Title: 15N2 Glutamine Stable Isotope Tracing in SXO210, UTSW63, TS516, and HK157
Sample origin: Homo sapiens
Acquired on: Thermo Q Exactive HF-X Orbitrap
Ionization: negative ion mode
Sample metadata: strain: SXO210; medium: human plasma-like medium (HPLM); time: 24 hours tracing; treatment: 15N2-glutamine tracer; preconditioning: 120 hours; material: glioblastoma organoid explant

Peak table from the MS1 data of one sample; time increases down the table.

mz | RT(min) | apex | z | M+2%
161.046 | 12.12 | 5.1e4 | - | -
330.034 | 12.12 | 4.7e4 | - | -
75.009 | 12.18 | 5.0e5 | - | -
124.007 | 12.18 | 2.1e5 | - | -
146.046 | 12.18 | 1.6e5 | - | -
72.993 | 12.18 | 1.5e5 | - | -
347.004 | 12.18 | 9.6e4 | - | -
259.023 | 12.18 | 8.8e4 | - | -
121.039 | 12.18 | 7.8e4 | - | -
165.040 | 12.18 | 7.1e4 | - | -
271.105 | 12.18 | 5.9e4 | - | -
128.038 | 12.18 | 5.3e4 | - | -
121.005 | 12.20 | 1.7e5 | - | -
100.986 | 12.20 | 1.6e5 | - | -
142.996 | 12.20 | 1.5e5 | - | -
201.026 | 12.20 | 1.2e5 | - | -
165.015 | 12.21 | 6.9e5 | 1 | -
165.031 | 12.21 | 1.7e5 | - | -
194.958 | 12.21 | 1.3e5 | - | -
137.892 | 12.21 | 5.9e4 | - | -
159.893 | 12.21 | 5.4e4 | - | -
216.854 | 12.23 | 6.0e5 | - | -
274.880 | 12.23 | 4.3e5 | - | -
294.831 | 12.23 | 4.1e5 | - | -
270.889 | 12.23 | 3.0e5 | - | -
265.945 | 12.23 | 2.4e5 | 1 | -
99.926 | 12.23 | 2.4e5 | - | -
116.905 | 12.23 | 2.3e5 | - | -
135.895 | 12.23 | 2.2e5 | - | -
121.054 | 12.23 | 2.0e5 | - | -
176.895 | 12.23 | 2.0e5 | - | -
194.901 | 12.23 | 1.9e5 | - | -
351.861 | 12.23 | 1.8e5 | - | -
225.215 | 12.23 | 1.7e5 | - | -
77.040 | 12.23 | 1.7e5 | - | -
120.035 | 12.23 | 1.7e5 | - | -
295.831 | 12.23 | 1.6e5 | - | -
121.027 | 12.23 | 1.5e5 | - | -
262.950 | 12.23 | 1.5e5 | - | -
195.910 | 12.23 | 1.2e5 | - | -
